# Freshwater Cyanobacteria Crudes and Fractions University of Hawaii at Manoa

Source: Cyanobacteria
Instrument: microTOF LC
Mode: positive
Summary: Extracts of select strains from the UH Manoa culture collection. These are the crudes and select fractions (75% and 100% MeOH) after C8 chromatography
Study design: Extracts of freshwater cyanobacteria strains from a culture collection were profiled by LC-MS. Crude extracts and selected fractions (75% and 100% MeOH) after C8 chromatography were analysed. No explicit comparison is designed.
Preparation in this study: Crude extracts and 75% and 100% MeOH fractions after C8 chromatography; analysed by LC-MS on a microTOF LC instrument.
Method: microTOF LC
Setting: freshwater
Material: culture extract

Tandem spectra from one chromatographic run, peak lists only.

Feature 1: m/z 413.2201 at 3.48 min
- 413.2193 (999)
- 354.9013 (122)
- 375.7306 (97)
- 352.8763 (91)
- 370.8928 (89)
- 381.1946 (87)
- 351.1854 (85)
- 337.8779 (83)
- 290.9214 (81)
- 291.9117 (81)
- 317.3739 (81)
- 301.1520 (79)
- 243.9133 (77)
- 385.4554 (77)
- 296.9102 (75)
- 375.8789 (75)
- 382.8690 (75)
- 245.0083 (73)
- 303.9649 (73)
- 334.8585 (73)
- 265.8588 (71)
- 326.9503 (71)

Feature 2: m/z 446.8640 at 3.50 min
- 395.1649 (999)
- 265.8692 (816)
- 312.8988 (749)
- 397.3729 (683)
- 229.1152 (649)
- 357.8708 (633)
- 292.0424 (616)
- 390.8557 (616)
- 384.1799 (599)
- 252.1641 (566)
- 320.9384 (566)
- 370.2522 (566)
- 220.0550 (549)
- 267.0867 (549)
- 386.2712 (549)
- 235.9048 (533)
- 397.1823 (533)
- 219.1009 (516)
- 261.0065 (516)
- 304.3485 (516)
- 336.8437 (516)
- 388.1885 (516)

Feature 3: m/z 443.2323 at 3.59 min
- 222.8819 (999)
- 312.9041 (960)
- 245.0782 (940)
- 415.1543 (882)
- 222.0453 (862)
- 334.8235 (842)
- 373.4605 (842)
- 254.0809 (823)
- 354.8023 (784)
- 355.8510 (784)
- 383.1866 (784)
- 328.8957 (764)
- 329.0977 (764)
- 326.8696 (745)
- 342.8301 (745)
- 253.9082 (725)
- 276.1000 (725)
- 386.8834 (725)
- 441.2860 (686)
- 363.8527 (666)
- 286.0924 (646)
- 212.0721 (627)

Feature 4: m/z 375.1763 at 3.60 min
- 354.8854 (999)
- 275.8670 (563)
- 318.8764 (471)
- 336.8944 (422)
- 373.2317 (317)
- 290.9898 (310)
- 287.8526 (295)
- 330.8810 (295)
- 372.2419 (295)
- 327.9770 (289)
- 319.8672 (281)
- 257.2304 (274)
- 214.8848 (267)
- 316.9246 (267)
- 319.3758 (267)
- 197.0853 (253)
- 235.0538 (246)
- 286.8585 (246)
- 320.8842 (246)
- 327.8961 (232)
- 323.8915 (225)
- 372.9135 (218)

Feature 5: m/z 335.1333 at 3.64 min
- 258.9062 (999)
- 294.9236 (811)
- 276.9120 (742)
- 312.9267 (588)
- 296.9193 (415)
- 295.9284 (354)
- 300.9029 (279)
- 299.9282 (222)
- 259.9057 (219)
- 313.9278 (170)
- 252.8631 (147)
- 237.8769 (140)
- 244.8786 (140)
- 203.1540 (136)
- 227.8677 (132)
- 245.8742 (132)
- 277.9142 (132)
- 288.0906 (132)
- 289.9112 (132)
- 300.9993 (132)
- 308.9251 (132)
- 237.1107 (128)

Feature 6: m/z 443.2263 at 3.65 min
- 413.2293 (999)
- 380.8387 (900)
- 284.0260 (802)
- 264.0948 (770)
- 341.0459 (753)
- 351.1729 (720)
- 303.8371 (672)
- 411.2023 (672)
- 353.8184 (655)
- 305.9185 (639)
- 353.1712 (622)
- 291.8572 (606)
- 313.8407 (606)
- 314.8692 (606)
- 352.9316 (606)
- 367.8519 (606)
- 381.1913 (606)
- 395.3677 (590)
- 355.1335 (573)
- 375.8295 (573)
- 393.8229 (573)
- 337.1721 (557)

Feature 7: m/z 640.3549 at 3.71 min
- 479.2870 (999)
- 640.3621 (948)
- 478.3063 (929)
- 446.8663 (670)
- 464.8632 (664)
- 392.8356 (550)
- 410.8370 (360)
- 428.8651 (348)
- 573.1691 (303)
- 462.7490 (259)
- 411.8425 (247)
- 496.4719 (240)
- 447.8839 (234)
- 471.3176 (234)
- 236.9733 (221)
- 241.0730 (221)
- 253.1064 (221)
- 603.1642 (221)
- 539.4046 (215)
- 419.1774 (209)
- 433.8690 (209)
- 194.1077 (202)

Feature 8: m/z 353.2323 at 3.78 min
- 353.2315 (999)
- 254.8875 (260)
- 259.9057 (251)
- 272.8906 (241)
- 276.9084 (223)
- 258.9030 (218)
- 313.9372 (208)
- 294.9228 (199)
- 233.0838 (194)
- 268.1713 (185)
- 303.8927 (185)
- 312.3856 (175)
- 299.9122 (170)
- 245.0782 (166)
- 270.9867 (166)
- 221.0395 (161)
- 241.0631 (161)
- 287.1125 (161)
- 292.9069 (161)
- 290.8780 (156)
- 216.8892 (151)
- 217.0864 (151)

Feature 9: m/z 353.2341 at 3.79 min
- 353.2343 (999)
- 294.9290 (183)
- 351.2043 (117)
- 311.8828 (106)
- 240.9444 (100)
- 217.8854 (94)
- 276.9417 (89)
- 279.8943 (85)
- 234.8609 (83)
- 254.1927 (81)
- 243.8722 (79)
- 264.0534 (79)
- 264.1880 (79)
- 272.8905 (79)
- 215.9046 (77)
- 293.1219 (74)
- 301.9062 (74)
- 331.2146 (72)
- 332.8668 (72)
- 250.9509 (70)
- 251.1005 (70)
- 265.8484 (70)

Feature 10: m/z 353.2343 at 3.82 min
- 353.2329 (999)
- 294.9155 (155)
- 351.2107 (93)
- 258.8999 (74)
- 308.9027 (68)
- 269.1116 (62)
- 284.8613 (61)
- 290.8997 (59)
- 271.9635 (53)
- 269.9468 (50)
- 333.1751 (46)
- 224.8945 (42)
- 247.0830 (42)
- 243.8743 (41)
- 252.8935 (41)
- 270.9237 (40)
- 248.8750 (38)
- 286.9449 (38)
- 291.8706 (38)
- 348.3361 (38)
- 273.0789 (37)
- 310.8945 (37)

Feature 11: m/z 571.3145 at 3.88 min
- 571.3166 (999)
- 394.3164 (148)
- 264.9242 (142)
- 322.4018 (142)
- 295.1663 (135)
- 217.8949 (132)
- 312.0589 (129)
- 257.2815 (125)
- 341.8822 (119)
- 415.8460 (119)
- 428.8423 (119)
- 323.8571 (115)
- 435.8231 (115)
- 452.7386 (115)
- 500.7564 (115)
- 540.2933 (115)
- 265.8900 (112)
- 492.1068 (112)
- 376.9673 (109)
- 395.9890 (109)
- 486.2839 (109)
- 197.0227 (105)

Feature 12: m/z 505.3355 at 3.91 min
- 505.3376 (999)
- 503.2549 (149)
- 325.2505 (116)
- 343.8771 (100)
- 344.7997 (93)
- 409.8203 (89)
- 365.2889 (87)
- 502.2657 (85)
- 361.0614 (83)
- 427.8222 (83)
- 380.8138 (73)
- 487.8314 (73)
- 181.0917 (71)
- 396.2047 (71)
- 363.8041 (69)
- 250.0630 (67)
- 255.1286 (67)
- 452.9421 (67)
- 464.2037 (67)
- 254.1825 (64)
- 276.8631 (64)
- 425.8468 (64)

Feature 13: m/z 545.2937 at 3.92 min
- 545.2949 (999)
- 428.8560 (195)
- 374.8291 (130)
- 429.8551 (85)
- 216.8986 (74)
- 385.3177 (71)
- 498.1351 (69)
- 410.8406 (66)
- 448.3547 (66)
- 456.8229 (66)
- 342.0944 (64)
- 291.9008 (62)
- 446.8697 (62)
- 195.0680 (61)
- 265.0799 (61)
- 401.8201 (61)
- 429.0757 (61)
- 543.3212 (59)
- 409.1237 (57)
- 412.9622 (57)
- 469.0508 (57)
- 286.0709 (56)

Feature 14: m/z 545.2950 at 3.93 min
- 545.2979 (999)
- 428.8468 (160)
- 368.8959 (143)
- 412.8398 (120)
- 446.8622 (120)
- 316.8631 (117)
- 374.8228 (107)
- 397.4238 (105)
- 410.8510 (102)
- 505.9766 (94)
- 483.8831 (90)
- 202.9905 (87)
- 369.3695 (87)
- 265.1837 (83)
- 466.7788 (81)
- 481.7541 (81)
- 496.4293 (81)
- 332.8664 (79)
- 437.3015 (79)
- 336.8328 (77)
- 444.4892 (77)
- 379.4218 (73)

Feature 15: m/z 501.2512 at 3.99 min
- 501.2512 (999)
- 462.8313 (194)
- 237.0910 (153)
- 402.2931 (143)
- 284.8616 (140)
- 414.1807 (137)
- 347.1355 (134)
- 393.0010 (130)
- 408.8061 (130)
- 341.0341 (124)
- 434.7990 (124)
- 442.5024 (121)
- 338.3788 (115)
- 417.8212 (115)
- 435.3707 (115)
- 302.1062 (111)
- 312.8928 (111)
- 346.8624 (111)
- 260.1216 (108)
- 198.1606 (105)
- 357.0185 (105)
- 375.1501 (105)

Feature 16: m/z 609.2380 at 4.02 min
- 591.2159 (999)
- 592.2271 (496)
- 609.2297 (406)
- 397.2967 (354)
- 417.7951 (309)
- 247.0481 (297)
- 484.3460 (297)
- 573.2149 (290)
- 432.1314 (277)
- 461.4061 (258)
- 419.1382 (251)
- 499.4734 (251)
- 300.9940 (245)
- 442.4890 (245)
- 556.4143 (245)
- 592.4355 (245)
- 319.0569 (239)
- 607.2535 (239)
- 479.7414 (232)
- 506.5216 (232)
- 531.7687 (226)
- 532.7629 (226)

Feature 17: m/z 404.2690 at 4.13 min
- 404.2689 (999)
- 350.9242 (389)
- 326.1503 (285)
- 194.9167 (279)
- 310.8664 (279)
- 324.0980 (272)
- 294.8050 (266)
- 226.1965 (260)
- 223.0057 (253)
- 281.8494 (246)
- 379.1611 (246)
- 246.8878 (208)
- 290.8345 (208)
- 242.0935 (201)
- 330.3826 (201)
- 274.1017 (195)
- 279.8303 (195)
- 375.3600 (195)
- 296.8553 (188)
- 328.0693 (188)
- 346.0081 (188)
- 351.3646 (188)

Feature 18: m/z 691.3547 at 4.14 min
- 691.3597 (999)
- 529.2977 (228)
- 689.3313 (150)
- 614.2302 (65)
- 547.3245 (63)
- 675.6819 (60)
- 509.5533 (59)
- 639.2843 (59)
- 345.1668 (57)
- 360.0931 (57)
- 505.9479 (57)
- 563.3224 (57)
- 372.8014 (56)
- 395.9130 (56)
- 434.1878 (56)
- 615.4157 (56)
- 653.5301 (56)
- 368.9899 (54)
- 511.8293 (54)
- 520.7661 (54)
- 606.6703 (54)
- 344.8352 (51)

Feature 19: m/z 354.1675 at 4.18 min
- 345.1637 (999)
- 272.1331 (772)
- 293.0610 (581)
- 325.1704 (317)
- 345.6618 (317)
- 351.2113 (264)
- 264.1385 (240)
- 311.0682 (223)
- 309.1794 (195)
- 288.9026 (191)
- 205.2126 (183)
- 217.0488 (183)
- 212.1092 (179)
- 227.0313 (179)
- 263.8877 (162)
- 188.0018 (158)
- 202.8906 (158)
- 294.9176 (154)
- 352.2254 (154)
- 180.9116 (150)
- 215.9046 (150)
- 237.0223 (150)

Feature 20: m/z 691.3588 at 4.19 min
- 691.3581 (999)
- 689.3431 (661)
- 529.3049 (187)
- 527.2828 (110)
- 454.2212 (72)
- 497.1397 (65)
- 529.1642 (65)
- 493.0123 (63)
- 397.9831 (61)
- 506.7225 (58)
- 604.0825 (57)
- 353.6505 (55)
- 500.2715 (55)
- 594.3921 (55)
- 617.2515 (55)
- 277.0859 (54)
- 584.4102 (54)
- 218.1302 (52)
- 337.1019 (52)
- 531.3010 (52)
- 566.0187 (52)
- 368.2188 (50)

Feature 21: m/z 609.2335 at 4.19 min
- 609.2310 (999)
- 591.2242 (962)
- 607.2085 (579)
- 309.1735 (339)
- 357.0271 (302)
- 393.0642 (253)
- 415.2582 (253)
- 542.6964 (247)
- 568.3540 (247)
- 530.8959 (240)
- 412.1206 (234)
- 234.0678 (228)
- 426.6759 (228)
- 466.2111 (228)
- 606.2936 (222)
- 558.7023 (210)
- 359.1985 (204)
- 554.4313 (204)
- 593.2198 (204)
- 382.8816 (197)
- 287.1501 (191)
- 291.1620 (191)

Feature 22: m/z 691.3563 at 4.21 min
- 691.3588 (999)
- 689.3447 (468)
- 529.3039 (127)
- 530.3070 (113)
- 347.0983 (75)
- 384.0799 (45)
- 346.1742 (44)
- 439.8379 (39)
- 531.3126 (39)
- 579.0444 (37)
- 480.8031 (36)
- 480.3001 (35)
- 414.1807 (34)
- 213.0200 (33)
- 294.2252 (33)
- 344.6696 (33)
- 345.6644 (33)
- 527.2822 (31)
- 365.2208 (30)
- 538.8395 (30)
- 602.7515 (30)
- 535.7540 (30)

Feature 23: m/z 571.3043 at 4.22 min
- 571.3112 (999)
- 569.2943 (300)
- 417.0007 (209)
- 266.0980 (200)
- 563.9581 (200)
- 425.8073 (191)
- 322.8827 (182)
- 367.0211 (182)
- 301.7186 (173)
- 369.3421 (173)
- 397.3983 (173)
- 496.7845 (173)
- 334.1707 (168)
- 413.8133 (168)
- 492.2624 (168)
- 264.1363 (159)
- 383.8925 (159)
- 411.3833 (159)
- 199.0950 (154)
- 432.3169 (154)
- 368.1577 (150)
- 440.1455 (150)

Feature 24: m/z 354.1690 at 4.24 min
- 293.0605 (999)
- 264.1385 (842)
- 345.1618 (732)
- 228.0634 (406)
- 345.6665 (384)
- 219.0563 (370)
- 311.0698 (323)
- 309.1792 (234)
- 336.1561 (198)
- 291.1678 (174)
- 233.0399 (115)
- 272.1427 (107)
- 275.0457 (91)
- 336.6592 (91)
- 217.0384 (82)
- 292.1732 (79)
- 294.0639 (77)
- 156.0402 (75)
- 265.1375 (75)
- 327.1950 (74)
- 206.0719 (70)
- 203.0232 (65)

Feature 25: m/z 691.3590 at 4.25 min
- 691.3608 (999)
- 345.1630 (134)
- 529.3063 (116)
- 689.3461 (66)
- 345.6641 (53)
- 530.3083 (32)
- 354.1657 (28)
- 264.1359 (27)
- 688.8574 (20)
- 354.6668 (19)
- 688.3555 (15)
- 679.3403 (14)
- 219.0564 (14)
- 531.3055 (13)
- 261.0374 (12)
- 347.1053 (12)
- 527.2858 (10)
- 273.1336 (8)
- 607.3239 (8)
- 293.0556 (8)
- 607.8294 (8)
- 680.3484 (8)

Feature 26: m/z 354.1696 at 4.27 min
- 264.1362 (999)
- 345.1604 (911)
- 293.0589 (902)
- 219.0568 (450)
- 272.1320 (359)
- 228.0620 (279)
- 291.1724 (278)
- 311.0718 (256)
- 307.1612 (225)
- 345.6577 (210)
- 309.1783 (178)
- 255.1311 (173)
- 325.1755 (169)
- 309.2618 (156)
- 275.0564 (141)
- 276.9092 (137)
- 346.1683 (130)
- 235.2116 (116)
- 265.1302 (109)
- 294.0638 (109)
- 217.0458 (102)
- 261.0387 (93)

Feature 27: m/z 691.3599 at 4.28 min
- 691.3570 (999)
- 689.3439 (370)
- 529.3046 (139)
- 527.2910 (51)
- 528.2980 (43)
- 345.1628 (40)
- 353.6625 (32)
- 530.3170 (32)
- 356.0642 (22)
- 316.9290 (19)
- 353.1569 (19)
- 192.1145 (18)
- 281.3252 (18)
- 506.1056 (18)
- 549.1350 (18)
- 345.6568 (18)
- 480.2907 (18)
- 482.7620 (18)
- 354.1664 (17)
- 357.6658 (17)
- 590.7145 (17)
- 463.2154 (16)

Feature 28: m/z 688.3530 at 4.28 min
- 527.2878 (999)
- 529.3048 (756)
- 345.1674 (634)
- 353.1712 (513)
- 529.5895 (391)
- 564.4880 (374)
- 492.1493 (365)
- 272.1268 (339)
- 298.1197 (330)
- 315.3557 (330)
- 345.6921 (330)
- 383.7926 (330)
- 475.7009 (330)
- 484.2618 (330)
- 427.1237 (313)
- 584.3794 (313)
- 439.4637 (304)
- 470.9026 (304)
- 537.3192 (304)
- 606.2397 (304)
- 686.4208 (304)
- 423.2330 (287)

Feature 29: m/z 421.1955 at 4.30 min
- 421.1943 (999)
- 406.1688 (320)
- 405.1706 (233)
- 198.1323 (126)
- 289.1086 (72)
- 331.2153 (71)
- 313.2147 (65)
- 376.2127 (56)
- 291.1063 (54)
- 341.2343 (53)
- 177.0836 (52)
- 321.8870 (49)
- 293.8536 (47)
- 301.1873 (46)
- 293.1874 (45)
- 248.0812 (44)
- 358.8845 (44)
- 336.9732 (42)
- 190.0438 (40)
- 394.8609 (40)
- 359.3918 (38)
- 390.8809 (38)

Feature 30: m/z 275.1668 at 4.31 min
- 234.9575 (999)
- 198.9333 (504)
- 216.9454 (480)
- 261.9342 (216)
- 269.9279 (210)
- 235.9551 (201)
- 252.9645 (192)
- 180.9201 (142)
- 239.0877 (139)
- 203.8997 (124)
- 253.9447 (114)
- 213.1503 (90)
- 253.1138 (90)
- 199.9324 (84)
- 204.9478 (84)
- 241.0334 (80)
- 241.1225 (74)
- 257.9773 (74)
- 259.9263 (74)
- 167.0823 (71)
- 160.0793 (68)
- 212.9177 (68)
